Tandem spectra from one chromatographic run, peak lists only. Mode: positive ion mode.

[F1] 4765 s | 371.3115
Mass         int
111.015      32
129.000      223
146.991      200
241.065      268
259.104      999
268.234      35
311.021      131
314.101      38
327.200      36
329.099      55
353.266      206
354.269      83
355.043      376

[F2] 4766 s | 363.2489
Mass         int
149.021      545
181.021      103
207.962      87
220.944      678
222.973      186
224.975      129
242.941      869
251.043      202
262.990      685
264.997      125
266.998      708
302.972      189
305.037      999
307.105      124

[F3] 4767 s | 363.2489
Mass         int
99.095       281
149.094      137
195.149      79
247.048      999
265.186      160
303.064      437
304.046      63
305.036      288
307.198      79
317.330      34
319.081      40
321.182      73
345.200      430
346.251      125

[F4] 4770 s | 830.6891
Mass         int
183.984      999
813.146      53

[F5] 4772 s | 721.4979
Mass         int
184.008      999
185.036      77
397.381      74
595.482      110
618.917      98
660.742      197
661.576      207
663.123      320
673.757      77
677.266      106
685.465      103
702.953      185
703.733      312
704.579      130

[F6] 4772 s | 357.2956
Mass         int
115.037      999
123.079      52
123.116      52
133.047      60
207.966      60
224.975      120
272.913      50
273.973      73
286.888      56
287.003      183
315.006      83
332.932      117
339.227      126
350.940      59

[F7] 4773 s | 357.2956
Mass         int
113.134      80
115.070      265
133.002      273
227.110      100
245.135      999
265.224      95
269.198      94
297.047      143
297.968      65
315.216      75
321.137      65
339.370      439
340.195      136
357.292      182

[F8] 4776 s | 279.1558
Mass         int
95.085       266
109.100      262
121.100      143
135.115      186
149.021      999
182.989      160
201.045      175
205.970      240
218.905      279
219.037      655
222.974      207
243.208      168
261.159      242
261.216      265

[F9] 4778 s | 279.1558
Mass         int
71.083       80
133.024      65
149.068      97
167.064      334
205.078      999
207.116      63
219.103      307
221.102      64
223.283      94
237.043      178
243.198      386
251.288      148
261.224      696
262.268      180

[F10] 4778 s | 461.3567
Mass         int
95.084       88
97.100       87
109.100      105
111.115      73
123.115      84
137.998      146
149.021      461
179.024      274
205.967      113
222.973      999
223.975      279
224.976      211
403.223      124
459.182      155

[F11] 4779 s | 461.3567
Mass         int
141.102      284
289.271      420
303.298      415
307.210      284
321.278      176
374.047      145
401.152      789
402.494      199
403.231      882
405.409      173
443.309      999
444.212      593
452.983      286
459.237      178

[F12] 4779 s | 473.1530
Mass         int
95.085       32
103.074      61
116.967      182
195.033      999
217.039      75
223.994      30
237.080      345
305.090      85
319.103      43
320.963      93
361.151      590
387.339      36
417.213      953

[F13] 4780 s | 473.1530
Mass         int
237.072      439
363.007      57
413.163      257
413.993      101
415.146      201
417.190      999
427.163      61
430.350      55
431.173      46
437.266      46
454.311      146
455.359      461
456.336      182
463.748      46

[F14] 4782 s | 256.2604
Mass         int
156.168      79
169.135      66
179.153      87
196.104      459
198.972      71
211.070      102
212.104      96
213.077      83
214.158      185
220.208      194
221.204      182
228.221      66
238.129      999
239.162      892

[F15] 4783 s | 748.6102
Mass         int
183.995      999
185.059      93
364.229      194
563.747      71
605.661      49
607.638      59
663.148      47
688.482      113
690.447      57
691.158      138
705.539      71
730.080      67
730.733      224
731.572      152

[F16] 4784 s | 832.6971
Mass         int
183.998      999
184.985      146
185.950      87
355.168      192
547.658      55
561.008      66
575.588      78
772.613      55
773.573      59
788.700      87
801.052      62
814.610      301
815.495      135
823.743      67

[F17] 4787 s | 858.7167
Mass         int
184.017      999
185.006      146
185.987      32
593.734      39
594.511      38
797.801      34
798.697      77
800.105      48
801.002      49
822.952      32
840.542      151
841.519      276
858.707      360

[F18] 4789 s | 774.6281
Mass         int
184.003      999
531.390      38
624.615      37
661.859      31
714.365      55
715.588      38
730.593      52
731.552      85
752.822      46
756.700      86
757.536      93

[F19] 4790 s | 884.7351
Mass         int
183.993      999
504.431      63
604.660      50
627.531      79
629.538      61
799.717      61
812.667      51
822.690      67
824.690      76
825.630      77
826.340      75
827.209      108
866.556      272
867.728      144

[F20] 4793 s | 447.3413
Mass         int
141.100      609
149.096      75
289.166      999
307.156      332
387.261      100
388.401      31
389.128      47
429.398      179
430.351      67

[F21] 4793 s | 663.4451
Mass         int
439.197      125
495.259      999
551.320      675
607.382      172

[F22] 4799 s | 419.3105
Mass         int
95.084       54
111.116      47
117.068      50
135.079      224
149.021      999
179.024      63
207.961      58
275.971      48
318.963      67
359.036      64
360.833      221
361.167      93
378.947      49
401.257      44

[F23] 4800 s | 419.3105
Mass         int
71.075       44
127.051      444
148.965      96
275.088      999
293.214      340
359.082      150
360.171      40
361.219      113
376.245      46
401.267      280
402.300      97

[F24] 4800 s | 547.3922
Mass         int
133.084      109
134.088      35
193.010      132
263.014      70
291.227      32
292.231      53
305.134      999
467.213      47

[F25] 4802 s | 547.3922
Mass         int
305.137      999
323.145      240
417.233      76
435.271      586
487.205      119
488.428      32
489.255      91
529.432      184
530.404      370

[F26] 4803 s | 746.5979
Mass         int
183.974      999
547.309      167
605.677      381
686.242      87
687.969      76
703.480      35
727.934      50
728.828      158
729.628      130

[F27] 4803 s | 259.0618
Mass         int
90.054       21
114.912      92
116.966      97
121.027      29
156.958      84
157.059      16
172.953      17
175.110      19
207.965      18
217.015      135
230.245      21
240.265      18
241.154      19
259.062      999

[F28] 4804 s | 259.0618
Mass         int
147.102      265
163.114      154
175.194      228
185.119      105
199.151      487
201.183      156
213.081      285
215.100      165
217.200      773
218.179      118
227.107      147
231.151      130
241.240      999
242.270      442

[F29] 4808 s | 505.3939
Mass         int
317.191      81
375.308      83
417.245      97
445.109      500
446.041      112
447.093      308
460.369      94
469.342      114
478.005      86
487.350      999
488.384      422
489.150      90
496.173      91
497.103      347

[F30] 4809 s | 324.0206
Mass         int
263.971      999
265.005      459
266.198      43
280.145      35
305.267      76
306.131      272
307.151      91

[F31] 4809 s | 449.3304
Mass         int
137.998      227
149.020      309
179.025      786
197.035      237
207.969      209
223.985      237
224.975      621
264.981      296
265.002      213
265.984      309
266.002      277
266.982      999
304.941      625
391.233      209

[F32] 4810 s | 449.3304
Mass         int
179.077      97
290.293      67
291.170      92
348.903      84
377.242      72
389.064      347
390.246      116
391.106      440
405.434      86
406.104      71
407.068      81
431.372      999
432.337      176
433.038      66

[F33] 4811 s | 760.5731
Mass         int
184.025      999
281.073      97
283.060      59
431.080      35
503.237      32
505.147      154
547.354      113
619.674      57
700.366      80
702.284      67
703.305      71
724.613      32
742.463      157
743.623      185

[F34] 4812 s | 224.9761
Mass         int
106.988      132
123.115      75
151.153      80
164.210      183
165.131      326
167.159      60
181.110      84
182.944      104
184.025      160
189.178      209
197.188      92
206.238      349
207.169      999
208.154      434

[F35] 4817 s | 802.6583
Mass         int
183.987      999
732.966      43
742.524      113
743.470      32
744.638      67
746.381      34
767.576      43
784.574      172
785.590      113

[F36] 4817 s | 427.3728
Mass         int
95.084       39
101.058      591
111.043      999
129.053      564
139.110      46
147.063      44
185.115      73
203.125      69
234.109      56
300.949      60
312.917      65
324.322      40
334.080      40
353.189      46

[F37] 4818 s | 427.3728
Mass         int
111.060      40
128.991      131
185.060      46
269.146      999
287.169      257
315.229      73
366.967      82
369.148      43
409.335      162
410.236      70

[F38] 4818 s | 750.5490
Mass         int
184.071      999
185.074      198
186.075      60
316.898      50
387.285      61
398.989      158
399.990      148
400.991      325

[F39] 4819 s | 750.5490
Mass         int
183.966      766
361.324      160
364.286      450
387.331      330
390.343      572
666.303      202
689.589      160
690.390      374
691.873      791
692.958      936
704.309      233
731.810      533
732.725      999
733.695      263

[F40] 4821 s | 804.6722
Mass         int
184.079      999
185.054      158
294.134      50
510.455      70
519.203      45
591.404      82
601.044      45
637.679      45
663.576      175
728.373      46
744.142      92
762.201      86
786.602      275
787.655      119

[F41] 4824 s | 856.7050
Mass         int
184.021      999
599.640      37
600.583      38
838.379      59
839.328      36

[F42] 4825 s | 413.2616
Mass         int
129.058      35
163.138      42
189.144      38
255.171      118
269.177      94
273.169      54
301.109      999
325.213      40
353.028      238
355.123      145
371.115      69
377.307      44
395.211      329
396.226      87

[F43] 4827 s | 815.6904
Mass         int
184.060      917
559.504      113
627.612      35
645.768      42
657.359      36
754.293      80
755.551      140
757.440      195
786.454      42
797.719      417
798.598      212
799.666      90
806.419      37
815.683      999

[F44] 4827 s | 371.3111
Mass         int
95.085       78
101.058      462
106.085      93
111.043      847
116.967      303
129.053      679
133.084      167
147.064      76
195.033      999
207.969      70
268.261      128
285.006      200
285.903      213
328.893      71

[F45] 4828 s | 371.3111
Mass         int
128.953      228
147.007      152
241.081      262
259.122      999
310.954      69
313.171      34
314.077      54
329.093      39
353.208      185
354.166      69
355.024      273
362.349      36

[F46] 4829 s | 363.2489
Mass         int
149.021      519
220.944      697
222.973      247
223.976      110
224.976      108
242.941      999
251.044      215
262.991      719
264.997      205
266.975      133
266.999      667
302.971      170
305.037      964
307.106      161

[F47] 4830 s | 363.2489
Mass         int
99.053       340
148.934      289
195.221      77
247.063      999
249.030      35
265.177      328
302.974      464
303.871      66
305.013      437
307.146      79
317.093      82
321.316      71
345.263      480
346.251      208

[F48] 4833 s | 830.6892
Mass         int
184.056      999
592.524      32
689.727      42
770.480      35
812.368      67
813.528      61

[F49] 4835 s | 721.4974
Mass         int
183.969      999
185.004      160
595.340      106
617.044      100
660.729      138
661.514      267
662.887      320
663.517      144
677.371      150
679.340      100
685.394      235
703.458      814
704.448      328
713.068      116

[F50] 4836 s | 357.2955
Mass         int
109.100      73
115.037      999
116.966      109
123.079      62
135.114      64
224.975      149
272.912      91
274.966      68
287.002      262
290.926      75
296.919      77
315.010      79
332.929      89
357.299      95

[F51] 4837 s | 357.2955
Mass         int
115.070      289
132.991      128
215.177      56
227.183      289
245.154      999
251.094      54
265.297      91
269.160      66
281.119      47
283.238      51
297.199      304
315.039      89
339.226      486
340.198      165

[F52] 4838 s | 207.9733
Mass         int
110.065      87
123.097      211
137.161      149
138.075      186
148.161      494
152.111      127
162.028      55
164.032      281
165.148      179
166.140      183
166.930      292
190.139      711
191.052      999

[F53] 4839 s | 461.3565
Mass         int
97.101       82
109.100      144
137.998      165
149.021      517
161.999      63
179.024      335
205.970      58
222.973      999
223.975      308
224.975      221
401.243      71
403.221      94
405.209      52
459.182      195

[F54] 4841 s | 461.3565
Mass         int
141.143      148
155.087      160
303.221      276
307.169      118
321.191      108
387.200      140
401.310      657
403.120      999
417.137      227
420.152      117
443.288      977
444.338      362
452.390      372
459.196      138

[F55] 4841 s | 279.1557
Mass         int
95.084       164
109.099      190
121.099      216
149.021      999
182.989      177
201.044      196
206.971      210
207.974      215
218.904      341
219.036      545
222.973      242
237.000      175
261.165      208
261.215      236

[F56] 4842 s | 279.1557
Mass         int
149.055      196
167.003      269
183.112      146
205.083      784
219.048      503
221.062      95
222.741      96
233.199      271
237.061      94
243.204      109
247.149      144
251.159      97
261.086      999
261.977      163

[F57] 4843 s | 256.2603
Mass         int
124.149      87
128.079      67
165.124      55
174.012      68
179.156      73
196.167      421
197.166      181
198.246      243
214.120      228
220.243      192
222.207      63
228.137      88
238.294      999
239.196      655

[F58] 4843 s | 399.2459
Mass         int
98.983       68
101.058      67
101.095      99
111.043      183
129.053      128
143.008      136
199.070      999
213.052      51
299.158      308
312.881      68
313.883      45
314.897      334
315.898      228
381.309      43

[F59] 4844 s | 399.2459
Mass         int
199.030      120
255.197      88
273.249      32
299.142      999
339.075      61
353.273      37
381.342      150

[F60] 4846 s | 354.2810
Mass         int
103.069      999
119.031      38
175.093      782
181.116      39
222.193      46
253.156      42
267.059      60
294.132      108
295.254      41
296.192      81
308.169      68
310.212      62
336.231      534
337.289      566

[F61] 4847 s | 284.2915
Mass         int
123.110      110
137.069      105
177.126      82
198.214      80
210.123      96
224.059      272
226.118      157
238.059      103
242.096      247
252.103      95
257.125      87
266.136      999
267.131      362
271.177      99

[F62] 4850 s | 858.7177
Mass         int
183.984      999
184.977      81
768.550      38
798.661      37
799.619      39
800.616      49
840.559      153
841.603      213

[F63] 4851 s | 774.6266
Mass         int
183.988      999
185.123      70
474.689      43
560.270      56
593.171      46
704.902      54
713.543      48
714.591      67
731.522      205
732.425      98
738.604      47
756.388      159
757.845      73
759.330      63

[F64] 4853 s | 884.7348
Mass         int
184.053      999
184.974      66
601.768      80
699.203      59
824.564      90
825.880      130
826.740      97
838.755      64
840.268      79
848.632      55
852.758      104
866.332      205
867.339      215
867.974      101

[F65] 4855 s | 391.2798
Mass         int
113.060      363
148.984      872
166.982      219
261.028      269
279.120      999
331.240      34
373.258      94

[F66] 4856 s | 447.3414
Mass         int
85.116       124
99.107       153
141.076      667
148.963      47
289.120      999
307.233      251
387.191      87
429.454      220
430.405      49
447.345      269

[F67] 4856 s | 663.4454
Mass         int
439.197      138
495.259      999
551.320      684
607.382      179

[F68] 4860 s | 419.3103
Mass         int
95.084       68
111.115      84
117.068      126
121.099      61
123.115      63
135.079      249
149.021      999
207.967      94
224.970      61
275.968      76
318.964      119
360.832      322
361.012      63
361.170      110

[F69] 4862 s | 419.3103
Mass         int
85.088       79
127.060      365
148.969      140
275.076      999
293.232      277
358.997      134
360.113      41
361.163      37
363.233      42
375.341      37
376.377      31
401.290      215
402.270      139

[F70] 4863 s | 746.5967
Mass         int
184.009      999
547.430      229
605.615      266
686.567      33
687.831      33
688.701      31
728.367      143
729.459      134

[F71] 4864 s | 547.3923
Mass         int
305.112      999
323.159      253
417.316      68
434.231      37
435.253      515
487.245      101
488.144      46
489.232      90
529.438      196
530.375      372
531.238      30

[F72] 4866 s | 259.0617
Mass         int
90.054       23
114.912      90
116.966      60
117.028      15
121.027      31
132.961      15
156.958      60
157.059      13
159.074      14
175.110      16
217.015      129
230.246      17
241.153      19
259.062      999

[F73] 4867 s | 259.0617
Mass         int
149.971      77
155.198      95
159.140      176
161.207      138
185.177      140
199.163      469
200.093      75
201.147      206
213.180      257
216.273      181
217.159      488
241.153      999
242.003      167
250.072      158

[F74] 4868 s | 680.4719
Mass         int
595.288      108
610.440      79
619.170      114
620.243      358
621.085      78
622.211      239
623.492      151
624.459      580
636.163      126
644.680      131
662.044      177
662.735      999
663.558      961
664.539      105

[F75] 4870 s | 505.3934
Mass         int
423.781      68
429.111      72
443.112      65
444.341      73
445.176      301
446.134      103
447.236      235
459.478      111
463.560      87
475.946      80
487.528      999
488.376      410
496.132      78
497.077      168

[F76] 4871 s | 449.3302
Mass         int
109.100      297
137.999      378
149.021      237
166.083      156
179.024      999
193.038      154
197.032      186
223.993      197
224.976      601
264.981      408
266.980      829
267.004      642
304.941      565
391.227      303

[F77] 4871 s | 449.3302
Mass         int
179.021      174
290.203      234
291.218      187
309.049      83
373.282      102
388.968      515
389.996      144
391.101      691
403.198      107
406.232      111
407.657      76
413.340      153
431.371      999
432.366      320

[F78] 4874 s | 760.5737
Mass         int
184.013      999
281.024      89
281.968      41
282.973      49
429.015      35
504.235      54
505.134      65
547.392      124
619.706      34
700.711      60
702.238      102
703.111      58
742.666      148
743.481      177

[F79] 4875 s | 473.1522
Mass         int
103.074      60
116.966      65
195.033      724
217.038      64
237.079      413
305.089      40
320.962      81
361.151      308
363.006      43
417.213      999
465.945      34

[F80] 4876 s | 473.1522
Mass         int
237.007      397
393.119      56
412.361      38
413.176      153
414.312      40
415.294      125
417.170      999
430.281      50
431.211      63
437.385      76
445.805      49
455.152      484
456.232      117
457.920      41

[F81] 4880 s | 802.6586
Mass         int
183.958      999
602.277      63
619.695      33
741.674      30
742.326      85
744.814      81
784.145      51
784.793      237
785.671      31
793.253      62

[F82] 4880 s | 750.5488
Mass         int
184.071      999
185.074      179
186.074      55
315.897      38
316.897      51
387.284      41
398.988      157
399.991      143
400.992      302

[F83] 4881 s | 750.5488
Mass         int
184.001      388
184.952      124
364.342      243
390.294      412
690.230      254
691.463      159
692.271      750
692.966      396
705.542      126
706.419      118
714.885      168
731.846      205
732.565      999
733.660      370

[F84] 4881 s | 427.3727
Mass         int
95.084       37
101.058      514
111.043      999
129.053      692
147.063      71
185.114      74
203.125      60
205.958      36
207.962      36
234.109      46
269.206      62
295.147      36
300.949      64
312.917      51

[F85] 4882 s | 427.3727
Mass         int
111.000      34
128.947      146
185.136      37
269.150      999
287.180      217
315.175      82
367.014      140
409.243      153
410.168      85

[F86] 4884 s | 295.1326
Mass         int
95.085       222
109.100      350
123.115      224
137.999      429
149.131      198
161.998      247
179.025      999
193.029      209
207.098      197
207.970      280
225.039      226
237.017      359
251.986      239
277.200      364

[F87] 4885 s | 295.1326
Mass         int
151.054      78
177.118      55
179.038      130
193.158      62
235.024      315
237.004      261
238.182      58
249.249      205
252.185      51
253.069      156
259.148      114
267.177      210
277.160      999
278.078      201

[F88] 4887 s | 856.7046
Mass         int
183.988      999
599.547      49
797.772      42
838.826      44

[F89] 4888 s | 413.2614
Mass         int
185.071      33
189.112      30
255.178      34
269.215      45
301.091      999
313.217      42
325.270      47
352.229      32
353.211      152
354.232      37
355.165      82
371.175      95
395.295      266
396.259      52

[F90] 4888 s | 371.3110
Mass         int
101.058      394
104.991      89
106.085      99
111.043      869
116.966      204
129.053      865
133.084      207
147.063      107
195.033      999
268.260      146
285.006      313
285.903      214
355.065      110
371.312      222

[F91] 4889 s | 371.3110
Mass         int
111.079      39
128.938      258
146.954      175
241.087      300
259.098      999
268.115      43
311.093      77
313.130      37
329.061      41
353.182      155
354.299      78
355.054      391
362.334      33

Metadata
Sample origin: Homo sapiens
Acquired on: LTQ Orbitrap Velos
Preparation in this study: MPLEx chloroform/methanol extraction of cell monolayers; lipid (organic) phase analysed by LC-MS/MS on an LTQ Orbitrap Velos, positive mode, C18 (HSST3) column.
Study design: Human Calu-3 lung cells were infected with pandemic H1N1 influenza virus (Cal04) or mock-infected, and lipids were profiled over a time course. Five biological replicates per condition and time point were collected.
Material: cultured lung cells, lipid extract
Method: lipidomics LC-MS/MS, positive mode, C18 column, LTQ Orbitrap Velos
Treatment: pandemic H1N1 influenza virus (Cal04)
Strain: Calu-3
Time: 48 h
Extract: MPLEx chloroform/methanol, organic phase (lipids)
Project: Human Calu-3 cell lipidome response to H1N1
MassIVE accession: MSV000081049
